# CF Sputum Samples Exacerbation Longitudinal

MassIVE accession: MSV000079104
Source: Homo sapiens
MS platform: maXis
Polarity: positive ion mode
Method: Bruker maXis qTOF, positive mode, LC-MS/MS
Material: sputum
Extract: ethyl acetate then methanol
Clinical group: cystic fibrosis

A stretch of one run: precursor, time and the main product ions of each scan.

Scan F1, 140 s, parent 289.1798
99.0584	25
120.0814	100
129.1026	47
130.0907	63
131.0822	28
139.0893	26
142.0671	25
153.0603	28
159.0928	36
191.9486	29
192.9059	27
202.9397	25
206.0675	27
209.0926	43
210.0202	29
219.9202	31
224.1012	49
226.9294	35
238.9343	29
239.9382	26
244.9458	27
253.1143	26

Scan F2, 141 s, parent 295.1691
95.0538	17
107.0472	14
110.0733	14
119.0518	26
120.0805	35
123.0445	24
123.1203	11
128.0557	11
136.0770	100
137.0802	14
147.0468	24
163.0345	11
165.0557	41
166.0597	15
180.9380	11
182.0905	10
186.9244	12
195.9250	12
203.1014	12
216.8878	12
255.1494	11
257.1035	15

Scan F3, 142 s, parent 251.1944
129.1042	100
130.0884	10
130.1067	21
136.0873	10
141.1080	10
153.9357	10
158.9262	11
159.0467	10
181.9406	14
182.1393	10
182.9372	17
192.0665	12
197.1670	28
198.9314	15
214.1980	15
216.9257	13
221.9257	17
224.0863	13
225.1616	18
229.9213	9
230.9297	11
234.9512	42

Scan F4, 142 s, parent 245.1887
98.0862	51
107.0513	39
110.0725	38
113.0744	40
116.9308	38
118.0634	69
121.9901	40
124.0074	39
129.0644	37
129.1046	100
134.9415	41
140.9237	37
143.0747	38
167.0484	42
179.0503	43
185.9054	46
193.9383	42
194.9123	38
200.9487	38
204.9263	38
205.9418	39
214.9227	38

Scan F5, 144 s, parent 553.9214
128.0693	52
211.1494	52
263.0718	49
272.0676	53
342.8708	55
345.0448	93
376.9008	52
378.7267	51
381.8042	58
390.1989	61
390.4348	50
401.6871	100
418.2395	50
445.1173	51
464.7442	55
466.1740	53
468.2057	64
494.1686	62
497.1904	52
525.2301	52
532.7873	61
551.2988	56

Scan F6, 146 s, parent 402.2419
102.0547	33
110.0702	100
112.0546	43
129.1043	50
136.0753	36
143.1295	31
172.1150	33
173.0905	37
186.1252	34
201.1217	35
203.1409	33
215.1436	32
225.1064	35
229.1570	28
239.1257	42
243.1457	30
255.1277	27
266.1606	45
267.1120	38
338.1262	34
357.1813	32
393.1569	28

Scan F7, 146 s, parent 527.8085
126.0927	55
129.1019	83
130.0521	51
172.1102	84
186.1256	80
235.1506	100
292.0793	46
301.1548	50
398.7565	74
426.2968	51
449.7733	61
469.2885	53
473.2087	49
484.7902	54
491.2855	68
491.4294	45
498.4991	61
506.7095	47
523.5508	72
525.3177	48
525.7921	62
527.8114	64

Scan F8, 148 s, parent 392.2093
116.0744	24
129.1034	30
133.0608	48
143.0866	22
149.0276	38
157.1000	24
167.0365	28
173.1307	20
199.1096	22
213.0856	26
215.1409	72
230.1400	85
233.1498	25
281.1281	22
307.1682	77
320.1470	23
337.1854	22
338.1484	36
354.6826	22
355.1901	100
356.1929	44
373.1994	33

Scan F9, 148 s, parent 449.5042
109.0331	71
113.0723	63
129.1046	100
136.0651	81
141.1031	66
169.0970	86
173.0918	78
183.0805	93
200.1004	73
201.1293	99
203.1010	91
219.1437	76
226.1581	78
235.1105	71
245.0817	86
290.1759	64
332.1802	88
339.6722	88
370.3344	60
392.7444	64
414.2144	62
420.2414	85

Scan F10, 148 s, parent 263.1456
98.9910	33
103.0582	87
104.0549	33
110.0732	36
113.0319	35
114.0925	43
117.0621	35
120.0821	67
126.0302	34
129.1010	56
130.1202	40
140.0000	40
144.0804	50
146.0605	100
157.0751	35
158.0152	35
195.1308	33
198.9338	97
217.0960	37
221.9257	33
234.9543	53
244.9529	37

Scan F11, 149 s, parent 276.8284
102.0578	11
108.0577	10
110.0735	15
120.0819	37
129.1033	100
141.1010	14
146.0600	14
157.1050	16
170.0630	19
175.0938	11
177.0242	11
180.9465	11
181.1261	11
188.0714	82
196.0754	11
198.9338	13
205.0999	18
206.0961	10
207.1188	10
211.0193	18
224.9004	11
259.1211	11

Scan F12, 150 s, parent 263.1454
98.9804	49
104.0562	44
110.0713	65
112.0871	36
120.0826	100
121.9945	40
124.1150	36
128.9875	37
129.1047	52
132.0829	61
142.0244	34
144.0872	36
147.0464	38
155.0914	39
159.0944	47
169.1356	62
171.0436	35
180.1198	35
188.0672	62
198.0797	44
201.9515	42
252.9536	35

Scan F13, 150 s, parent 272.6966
110.0702	98
113.0733	46
120.0807	42
129.1043	100
130.0880	62
143.0556	31
147.1147	37
166.0653	44
167.0587	28
181.0970	43
183.1102	37
185.1303	54
188.0692	31
197.0911	30
197.1336	50
209.1050	57
220.0707	29
225.1362	35
227.9850	31
230.9333	42
251.1532	30
254.0999	32

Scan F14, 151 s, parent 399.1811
110.0730	34
120.0818	95
122.0594	26
129.1037	63
130.0666	20
136.0762	25
152.0696	19
166.0895	100
167.0934	17
169.1333	20
170.0803	27
181.0933	19
188.0924	39
192.1022	17
198.0905	17
208.1040	21
225.1700	17
237.1286	20
244.0993	17
266.0784	17
296.2048	18
315.1372	18

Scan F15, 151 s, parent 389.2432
102.0538	30
110.0728	59
129.0685	22
129.1040	49
130.0548	19
130.0859	19
141.1041	17
143.1194	100
147.1132	26
149.0249	37
159.0790	28
187.0739	24
194.1240	17
197.1274	23
222.1244	17
227.1173	27
230.1411	29
240.1420	16
298.1406	16
307.1649	17
312.9136	16
369.1825	17

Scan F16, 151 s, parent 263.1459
96.0822	27
111.0645	30
118.0677	32
120.0438	28
120.0833	100
124.9756	32
129.1026	41
130.0642	46
140.0012	29
140.0886	27
146.0624	60
154.0196	41
167.0922	28
174.0210	31
188.0689	37
193.1188	28
200.9572	28
204.0583	28
218.9443	30
219.1004	52
238.9436	29
242.1970	34

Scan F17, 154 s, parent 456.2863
110.0711	10
118.0850	7
120.0807	6
129.1038	100
130.0508	6
130.1057	13
136.0772	8
183.1504	8
184.1215	6
201.1198	7
217.1584	13
222.1256	23
227.1142	9
229.1569	10
240.1374	92
241.1371	16
243.1457	7
256.1690	14
311.2117	13
321.1971	23
339.2071	40
340.2095	11

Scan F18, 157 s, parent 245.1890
97.9916	100
102.0917	45
110.0287	55
110.0713	98
112.0798	50
114.0925	41
120.0831	70
129.1036	72
130.0294	46
131.0572	48
138.0211	41
140.0883	42
147.0633	46
150.0736	48
151.1312	52
165.0814	50
170.9681	45
188.0225	49
199.0826	49
220.0736	43
222.9379	48
231.0967	46

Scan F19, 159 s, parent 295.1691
91.0553	7
98.0626	4
110.0703	8
112.0840	4
116.0244	4
116.0694	5
119.0510	21
120.0821	17
121.0853	4
129.1040	24
130.0884	4
136.0770	100
137.0815	5
139.0470	4
149.0417	4
154.1036	4
173.0641	4
191.0473	4
191.1237	4
211.0627	4
221.9257	4
250.0460	6

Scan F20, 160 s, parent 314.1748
91.0561	41
96.0829	46
98.0606	41
110.0733	60
120.0832	54
127.0879	74
129.1036	100
136.0780	49
140.0844	41
147.1140	55
162.1184	49
169.1100	53
170.0576	46
177.0612	77
191.0501	41
196.0085	46
205.1686	44
207.0804	66
210.0202	45
222.1570	42
252.1779	41
276.9150	49

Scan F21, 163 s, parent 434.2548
102.0560	39
120.0824	40
129.1021	92
136.0767	78
147.1140	89
157.1366	50
161.0938	40
173.0922	38
185.1302	52
185.1683	100
197.1337	37
203.1059	72
216.1365	37
226.1278	43
231.1012	50
244.1377	60
249.1645	37
329.1426	46
354.1235	38
376.2155	63
384.1883	45
417.2307	36

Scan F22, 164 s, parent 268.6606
120.0132	14
120.0832	39
123.0894	16
129.1036	100
130.0870	29
131.0822	14
137.0315	15
137.0711	14
157.1199	14
159.0868	15
162.9735	15
179.0796	15
197.1330	13
216.9318	14
218.1529	16
220.0854	14
221.9613	15
231.1461	14
234.1137	14
240.0687	13
247.0778	16
258.1193	18

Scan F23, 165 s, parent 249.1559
105.0164	11
107.0493	15
111.0351	14
113.1093	15
120.0803	24
124.0407	17
129.1037	100
130.0727	13
139.0885	15
141.1022	15
146.1163	14
147.0482	10
164.0729	10
164.9280	10
166.0314	10
166.0834	17
169.0867	12
186.1470	10
201.0926	10
201.1236	16
223.1147	16
240.1381	17

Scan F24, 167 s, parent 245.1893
103.0578	46
110.0727	100
110.1018	31
112.0440	33
115.0563	47
119.0472	30
120.0842	27
121.9901	29
124.0074	37
129.1023	65
130.0470	28
130.0648	48
132.1026	75
133.0560	30
142.0682	43
154.0542	31
154.0759	30
155.0414	28
156.0590	36
167.9989	32
169.0608	27
187.0795	36

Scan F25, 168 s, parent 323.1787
110.0719	68
115.0889	34
129.1038	100
130.0676	30
132.0823	47
158.0657	30
158.0847	17
159.0946	68
160.0967	20
170.0626	32
186.1265	23
197.1281	17
209.1063	32
227.1147	49
230.1321	19
235.1167	19
251.0649	19
265.1201	21
266.1266	24
281.0819	24
298.1529	19
299.0934	20

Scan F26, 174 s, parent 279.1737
103.0546	35
109.9918	13
110.0719	16
120.0822	100
121.0851	29
129.1047	28
130.0884	14
134.9174	13
136.0782	14
140.0836	14
148.0399	12
152.9988	14
157.1125	23
165.0175	13
167.0896	15
183.1129	12
191.9507	14
202.0420	13
213.0571	14
221.0875	15
250.1058	13
255.0716	13

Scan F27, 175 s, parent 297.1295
99.0564	41
110.0723	90
116.0308	24
116.1080	24
120.0827	100
129.1033	36
130.1020	38
140.0008	22
156.1088	24
170.0611	22
170.1104	23
195.0485	31
195.1319	22
196.0448	26
207.0543	23
225.0676	23
246.0767	27
257.0612	23
272.0431	25
273.0402	24
279.0980	23
286.1540	23

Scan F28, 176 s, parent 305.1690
110.0729	16
112.0755	7
113.1104	7
120.0811	32
127.0862	6
128.1078	8
129.1040	100
130.0871	7
139.0876	7
155.1165	7
159.0939	9
166.0912	11
172.0803	7
173.1314	48
184.1079	11
209.0948	21
226.1224	31
227.1115	7
244.1314	11
254.0904	6
277.1590	7
294.1860	8

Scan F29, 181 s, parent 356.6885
110.0724	98
115.0518	40
120.0823	18
129.1047	34
131.0827	31
143.1195	18
157.0624	85
171.1157	22
173.1313	18
175.0750	69
192.0778	23
201.1272	24
203.0705	55
209.1041	39
223.1536	23
251.1550	25
269.1633	100
270.1684	18
310.1438	16
322.1937	19
340.1999	37
351.2226	21

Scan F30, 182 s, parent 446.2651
110.0735	28
120.0819	49
127.0496	27
129.1034	37
132.0818	32
132.1023	23
136.0762	53
155.1180	54
156.0776	29
159.0914	53
173.1295	100
174.0898	29
183.1460	17
184.0735	78
187.1088	21
200.1449	22
201.1273	30
202.0826	60
215.1410	31
269.1626	36
287.1741	24
324.1436	19
